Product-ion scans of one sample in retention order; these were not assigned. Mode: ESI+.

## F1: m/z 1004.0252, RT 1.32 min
```
83.0175,0.09
157.0835,0.06
357.8854,0.11
393.9011,0.10
401.4252,0.14
677.6561,0.07
756.6504,0.09
835.8518,0.07
844.7891,0.06
896.3475,0.08
943.9973,1.00
944.1315,0.08
944.4818,0.07
944.9896,0.35
```

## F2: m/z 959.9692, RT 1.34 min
```
345.9548,0.09
413.3251,0.11
451.9589,0.09
486.9740,0.08
600.9333,0.08
613.6978,0.09
629.7200,0.10
659.0233,0.08
831.6863,0.12
861.8972,0.09
902.0085,0.12
957.9682,0.18
958.0217,0.20
959.9564,1.00
```

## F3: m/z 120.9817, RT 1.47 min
```
84.9586,0.64
85.9615,0.21
88.0217,0.24
97.0298,0.33
102.9701,1.00
104.9696,0.22
120.9797,0.50
```

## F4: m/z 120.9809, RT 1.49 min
```
84.9598,1.00
102.9706,0.80
103.0979,0.03
120.9812,0.44
```

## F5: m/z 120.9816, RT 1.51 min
```
84.9598,1.00
88.0229,0.24
97.0281,0.22
102.0146,0.24
102.9697,0.96
116.0023,0.15
120.9808,0.70
```

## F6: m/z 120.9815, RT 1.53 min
```
84.9577,0.73
84.9822,0.17
97.0090,0.16
102.9716,1.00
120.9849,0.36
```

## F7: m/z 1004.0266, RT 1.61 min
```
84.0800,0.15
588.6910,0.07
680.7313,0.10
756.7709,0.11
790.0129,0.11
922.0163,0.10
943.9186,0.11
943.9959,1.00
944.0479,0.35
944.2742,0.13
944.9990,0.32
946.0108,0.15
959.7628,0.10
966.6333,0.08
```

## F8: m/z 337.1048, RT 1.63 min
```
139.0705,0.20
208.9193,0.11
219.1167,0.12
303.1542,0.11
310.8996,0.11
320.9031,0.25
331.2170,0.18
333.9351,0.04
334.3522,0.06
337.1060,1.00
```

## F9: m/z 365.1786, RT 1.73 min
```
239.2530,0.03
312.9731,0.09
339.8995,0.12
347.3049,0.10
349.2362,0.09
363.1771,0.05
363.2241,0.09
365.1804,1.00
```

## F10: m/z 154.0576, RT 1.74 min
```
107.0007,0.07
117.9346,0.09
119.0363,0.12
123.0379,0.12
131.9661,0.09
132.0471,0.31
154.0562,1.00
```

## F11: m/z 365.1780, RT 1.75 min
```
226.8544,0.11
250.9628,0.10
304.9588,0.08
306.9333,0.11
363.2437,0.05
365.1806,1.00
```

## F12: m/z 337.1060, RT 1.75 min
```
139.1506,0.18
192.0563,0.13
213.1166,0.14
271.8578,0.22
274.8873,0.09
293.0716,0.14
308.9370,0.12
317.1704,0.13
319.2831,0.17
320.9305,0.12
328.9440,0.21
335.1696,0.39
335.2264,0.26
337.1035,1.00
```

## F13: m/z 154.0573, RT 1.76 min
```
99.0012,0.12
125.0038,0.15
125.9413,0.18
132.0478,0.27
134.9857,0.09
145.0222,0.11
154.0569,1.00
```

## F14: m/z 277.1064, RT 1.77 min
```
88.0620,0.19
107.0695,0.19
149.0309,0.20
170.9492,0.15
185.9215,0.17
186.9384,0.20
198.9322,0.26
234.9523,0.46
249.9803,0.26
257.2596,0.13
258.9621,0.13
260.2368,0.26
266.9566,0.16
277.1083,1.00
```

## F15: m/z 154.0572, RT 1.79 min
```
100.9865,0.26
116.9770,0.16
122.0412,0.19
132.0410,0.28
141.0536,0.25
145.0160,0.18
154.0597,1.00
```

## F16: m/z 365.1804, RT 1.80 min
```
137.1084,0.08
174.0794,0.06
204.9176,0.12
239.1416,0.04
250.1402,0.07
293.8711,0.02
300.8928,0.06
307.1600,0.05
344.8612,0.06
347.1491,0.05
347.3239,0.05
362.1932,0.04
365.1775,1.00
```

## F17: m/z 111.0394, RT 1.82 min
```
87.0077,0.26
88.0225,1.00
102.0540,0.04
```

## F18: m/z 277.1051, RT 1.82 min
```
164.0183,0.12
181.0493,0.14
196.9291,0.16
198.9597,0.09
213.9347,0.14
216.9704,0.11
225.0642,0.08
234.9516,0.45
248.9464,0.14
257.2474,0.19
266.9495,0.09
267.1103,0.10
273.9938,0.09
277.1089,1.00
```

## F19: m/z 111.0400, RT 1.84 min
```
92.9842,0.29
99.3863,0.24
99.5300,1.00
99.5504,0.23
99.6494,0.49
100.0322,0.54
104.0319,0.42
108.5371,0.46
```

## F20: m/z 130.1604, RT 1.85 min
```
100.0175,0.02
102.0910,0.13
113.9644,0.32
130.1609,1.00
```

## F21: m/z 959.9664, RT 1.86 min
```
322.9379,0.06
524.8245,0.08
579.7364,0.04
602.9426,0.07
614.2357,0.11
733.4186,0.07
738.1810,0.11
770.9728,0.05
844.0007,0.04
864.9736,0.06
871.6220,0.09
940.9674,0.09
957.9822,0.21
959.9683,1.00
```

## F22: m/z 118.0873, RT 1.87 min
```
106.5397,0.16
118.0867,1.00
```

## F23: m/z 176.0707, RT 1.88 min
```
100.9913,0.06
117.0426,0.02
132.0409,0.07
140.9655,0.07
154.0564,0.13
156.9727,0.07
157.0832,0.03
158.0030,0.04
176.0714,1.00
```

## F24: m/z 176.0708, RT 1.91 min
```
123.0399,0.03
124.9997,0.02
132.0422,0.05
135.1370,0.02
154.0574,0.19
156.9618,0.03
158.9664,0.05
159.1008,0.02
159.8815,0.01
176.0704,1.00
```

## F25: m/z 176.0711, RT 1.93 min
```
132.0439,0.08
133.9804,0.04
139.9620,0.02
140.9577,0.03
147.0277,0.03
153.9512,0.03
154.0582,0.26
156.9650,0.03
157.9694,0.02
157.9769,0.02
158.0108,0.04
158.9601,0.06
159.0882,0.05
176.0701,1.00
```

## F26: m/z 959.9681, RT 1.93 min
```
412.1679,0.11
492.9031,0.12
498.4865,0.13
726.7347,0.10
730.6166,0.12
781.6602,0.08
820.4427,0.10
826.0094,0.13
830.9619,0.08
937.9949,0.07
940.9707,0.17
951.5560,0.16
958.0024,0.27
959.9700,1.00
```

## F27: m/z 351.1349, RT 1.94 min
```
101.0648,0.13
181.0483,0.09
219.0627,0.11
251.0803,0.08
263.0793,0.19
268.8503,0.13
269.1005,0.12
298.1748,0.13
321.9034,0.08
322.9022,0.10
331.2223,0.19
332.8869,0.14
351.1394,1.00
```

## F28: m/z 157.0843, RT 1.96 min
```
95.0818,0.27
120.9850,0.18
157.0827,1.00
```

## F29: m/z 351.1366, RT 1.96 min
```
151.0268,0.49
225.1724,0.49
233.0667,0.43
237.0672,0.82
245.0736,0.48
263.0783,0.87
273.9563,0.70
290.1935,0.53
307.1055,1.00
310.8669,0.54
313.2243,0.42
335.1442,1.00
349.1491,0.48
349.1987,0.99
```

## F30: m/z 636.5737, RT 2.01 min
```
176.0711,1.00
271.0481,0.10
371.2254,0.04
407.4067,0.08
448.8769,0.11
456.8144,0.05
488.4955,0.04
505.1944,0.04
544.0031,0.06
546.1262,0.05
552.1790,0.06
558.8032,0.05
615.4351,0.06
634.7245,0.04
```

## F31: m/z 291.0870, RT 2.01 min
```
105.0310,0.39
123.0438,0.83
139.0422,1.00
140.0419,0.48
165.0525,0.63
166.0559,0.36
180.0764,0.06
203.1306,0.24
207.0615,0.30
215.9098,0.46
264.1432,0.50
269.9189,0.43
289.1642,0.27
```

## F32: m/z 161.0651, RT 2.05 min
```
84.9587,0.14
102.9666,0.03
113.9651,0.02
117.0369,0.03
120.9805,0.05
125.9857,0.03
126.0443,0.06
139.0520,0.33
140.0539,0.09
141.8332,0.02
143.9947,0.10
145.0229,0.03
148.0556,0.09
161.0655,1.00
```

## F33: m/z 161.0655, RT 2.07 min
```
84.9589,0.04
101.0154,0.02
113.0359,0.02
117.0393,0.03
124.9922,0.02
126.0428,0.06
139.0515,0.37
139.0847,0.03
143.9984,0.03
145.0151,0.03
148.0540,0.06
148.9712,0.02
150.0076,0.02
161.0653,1.00
```

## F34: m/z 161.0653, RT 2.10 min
```
84.9598,0.02
104.0344,0.02
113.0345,0.03
117.0371,0.06
125.9876,0.05
126.0461,0.02
133.9448,0.02
138.0450,0.03
139.0532,0.19
144.0001,0.03
145.0213,0.03
148.0480,0.03
155.0220,0.02
161.0653,1.00
```

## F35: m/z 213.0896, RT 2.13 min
```
128.9862,0.10
142.9871,0.09
150.0650,0.13
160.0579,0.19
191.0806,0.14
193.0484,0.09
195.1646,0.06
213.0897,1.00
```

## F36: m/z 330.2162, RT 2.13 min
```
149.0604,0.35
229.1333,0.21
248.9410,0.18
268.1189,0.26
274.9487,0.26
283.1566,0.29
283.3149,0.25
286.0229,0.20
294.9171,0.19
309.1410,0.23
312.0776,0.19
312.9380,0.35
313.1833,1.00
314.9252,0.24
```

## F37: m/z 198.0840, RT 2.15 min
```
101.0271,0.03
120.0343,0.04
132.0404,0.04
151.1107,0.03
154.0583,0.07
154.1260,0.03
155.0714,0.02
156.0532,0.02
167.0666,0.04
176.0686,0.13
176.9708,0.02
178.9781,0.03
194.9123,0.03
198.0829,1.00
```

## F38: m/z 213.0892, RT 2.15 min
```
124.1216,0.09
152.9467,0.07
160.0556,0.30
166.9950,0.10
169.0222,0.07
169.0661,0.07
173.0117,0.09
173.9283,0.07
175.0299,0.08
176.9282,0.08
191.0921,0.09
195.1150,0.10
195.9912,0.07
213.0888,1.00
```

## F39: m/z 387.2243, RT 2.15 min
```
101.0609,0.18
133.0785,0.15
134.0899,0.15
163.0933,0.14
163.1345,0.16
207.1156,0.19
219.1246,0.21
225.1498,0.13
237.1322,0.22
310.9375,0.13
332.8667,0.16
334.8597,0.12
368.8710,0.11
387.2227,1.00
```

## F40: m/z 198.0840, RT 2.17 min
```
118.9990,0.01
132.0388,0.01
139.0527,0.01
145.0526,0.02
154.0535,0.01
157.0101,0.01
163.0316,0.02
167.0670,0.01
171.0284,0.01
175.0303,0.02
176.0714,0.15
179.0655,0.01
194.0414,0.02
198.0843,1.00
```

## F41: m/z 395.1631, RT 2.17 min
```
157.0199,0.07
170.1070,0.05
207.0573,0.05
238.9190,0.07
255.0980,0.05
286.8665,0.05
294.8270,0.05
295.1418,0.06
307.1042,0.24
347.1910,0.05
351.1352,0.19
357.9043,0.06
366.1632,0.06
395.1666,1.00
```

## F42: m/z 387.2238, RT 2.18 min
```
133.0867,0.53
145.0878,1.00
173.0125,0.68
207.1219,0.60
238.8729,0.59
245.0700,0.52
256.8848,0.45
299.1848,0.50
315.8901,0.74
323.2449,0.68
325.1920,0.86
330.8835,0.72
369.2054,0.62
370.8779,0.95
```

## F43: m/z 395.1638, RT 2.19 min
```
135.1004,0.03
207.0545,0.04
219.0507,0.10
225.0029,0.04
263.0797,0.13
264.0877,0.07
307.1184,0.06
351.1389,0.07
351.9306,0.03
359.2059,0.03
372.9132,0.03
374.6791,0.04
393.2934,0.03
395.1677,1.00
```

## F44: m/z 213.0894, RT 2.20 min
```
134.9441,0.18
155.9684,0.28
160.0571,0.48
175.0103,0.17
191.0266,0.09
194.9832,0.07
195.1357,0.09
201.8624,0.16
201.9597,0.16
213.0900,1.00
```

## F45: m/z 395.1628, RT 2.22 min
```
194.9624,0.06
219.0492,0.12
248.9178,0.05
254.0728,0.06
263.0803,0.13
281.1932,0.05
303.8583,0.10
307.1024,0.04
334.1152,0.08
350.8643,0.06
351.1353,0.06
370.2068,0.04
388.3955,0.09
395.1663,1.00
```

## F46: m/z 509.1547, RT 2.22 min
```
295.3550,0.16
311.0836,0.17
329.0977,0.15
331.2207,0.14
351.1388,0.16
373.1018,0.16
395.1561,1.00
416.8600,0.15
417.1390,0.38
453.9522,0.14
463.1389,0.20
490.0061,0.14
507.2528,0.15
507.4959,0.39
```

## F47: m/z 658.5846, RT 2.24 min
```
198.0843,1.00
199.0932,0.16
264.8964,0.09
315.8877,0.11
410.8679,0.09
453.1243,0.09
505.1223,0.14
545.8386,0.13
561.1451,0.12
568.6945,0.11
572.1391,0.10
586.6805,0.11
590.7539,0.12
638.6172,0.10
```

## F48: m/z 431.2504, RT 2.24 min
```
145.0859,0.08
163.0957,0.08
201.0347,0.08
225.1278,0.08
237.1417,0.11
263.1571,0.10
351.1237,0.08
395.1587,0.50
396.1708,0.08
397.1558,0.07
408.8945,0.07
411.8718,0.07
429.2592,0.12
431.2504,1.00
```

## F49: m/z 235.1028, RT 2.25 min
```
118.9978,0.04
145.0555,0.06
154.0599,0.05
171.0369,0.05
174.0640,0.04
175.0262,0.04
182.0714,0.16
191.0732,0.05
207.0534,0.03
213.0900,0.10
216.9390,0.05
218.1164,0.04
225.0688,0.06
235.1029,1.00
```

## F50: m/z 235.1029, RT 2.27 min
```
119.0032,0.12
152.0159,0.10
162.0520,0.12
169.0622,0.09
175.0307,0.05
182.0748,0.07
191.0760,0.12
193.0435,0.06
200.9495,0.10
213.0481,0.06
213.0901,0.07
214.0098,0.08
222.9649,0.09
235.1022,1.00
```

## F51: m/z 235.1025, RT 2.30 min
```
160.0568,0.65
167.0697,0.53
176.0213,0.14
182.0692,0.84
189.0157,0.27
191.0537,0.17
191.2285,0.13
193.1478,0.16
196.9796,0.20
198.9448,0.12
204.0804,0.10
213.1121,0.03
219.0612,0.16
235.1036,1.00
```

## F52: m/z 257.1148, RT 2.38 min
```
84.9580,0.03
170.9982,0.03
182.0723,0.11
189.0810,0.05
190.0737,0.04
190.1255,0.06
191.0667,0.04
204.0786,0.05
213.0868,0.08
233.2297,0.05
235.1051,0.18
239.1504,0.11
239.1755,0.03
257.1150,1.00
```

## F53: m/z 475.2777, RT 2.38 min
```
89.0642,0.11
145.0878,0.20
189.1095,0.12
233.1531,0.12
308.1816,0.10
315.1815,0.10
324.9105,0.09
343.2654,0.10
395.1690,0.10
395.2387,0.10
401.2535,0.11
439.1859,0.33
472.2121,0.10
475.2746,1.00
```

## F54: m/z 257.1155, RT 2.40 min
```
110.9753,0.03
138.0423,0.04
140.1049,0.04
154.0543,0.06
163.0274,0.04
167.0636,0.03
169.0897,0.04
189.0768,0.04
204.0827,0.17
225.0709,0.03
226.1000,0.04
235.1051,0.07
239.1446,0.03
257.1159,1.00
```

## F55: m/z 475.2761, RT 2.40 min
```
89.0585,0.20
101.0575,0.12
183.0351,0.07
190.1139,0.06
226.1346,0.07
308.1671,0.06
313.1925,0.06
315.0452,0.06
334.1976,0.07
351.1534,0.06
397.8347,0.07
439.1879,0.08
441.1893,0.06
475.2773,1.00
```

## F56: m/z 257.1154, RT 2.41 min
```
102.0926,0.05
105.0420,0.05
154.0629,0.05
160.0570,0.16
167.0630,0.10
173.9266,0.04
182.0694,0.08
204.0803,0.33
205.0783,0.04
213.0821,0.06
226.0959,0.11
234.9560,0.07
235.1094,0.06
257.1155,1.00
```

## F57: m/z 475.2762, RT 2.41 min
```
89.0613,0.06
101.0608,0.10
133.0909,0.06
178.1130,0.06
189.1115,0.09
219.1227,0.07
269.1588,0.06
307.1763,0.06
366.8803,0.06
369.2146,0.07
398.2364,0.07
432.2477,0.08
439.1917,0.06
475.2750,1.00
```

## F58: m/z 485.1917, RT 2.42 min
```
174.9899,0.07
189.0405,0.19
233.0723,0.07
250.8649,0.06
315.0486,0.07
352.8263,0.07
389.9593,0.06
392.8294,0.07
421.0240,0.06
439.1830,1.00
439.2320,0.06
440.1870,0.41
441.1859,0.07
446.8698,0.15
```

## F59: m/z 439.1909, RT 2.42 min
```
75.0549,0.09
207.0580,0.05
216.9971,0.07
276.0883,0.08
283.1706,0.10
298.1053,0.06
303.0789,0.09
306.8699,0.06
307.1113,0.05
410.8820,0.05
420.0423,0.07
428.9335,0.06
432.8719,0.11
439.1918,1.00
```

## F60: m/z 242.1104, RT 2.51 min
```
145.0509,0.04
163.0309,0.03
167.0640,0.12
174.0719,0.05
175.0271,0.02
176.0716,0.03
177.0746,0.02
189.0744,0.05
198.0829,0.06
207.0596,0.02
220.0955,0.32
221.0939,0.02
237.0632,0.04
242.1105,1.00
```

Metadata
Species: Homo sapiens
Instrument: maXis
Material: facial skin swab
Method: C18 reverse phase, ESI positive, maXis
Clinical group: healthy
Extract: ethanol-water 1:1
Data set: Shiseido skin samples
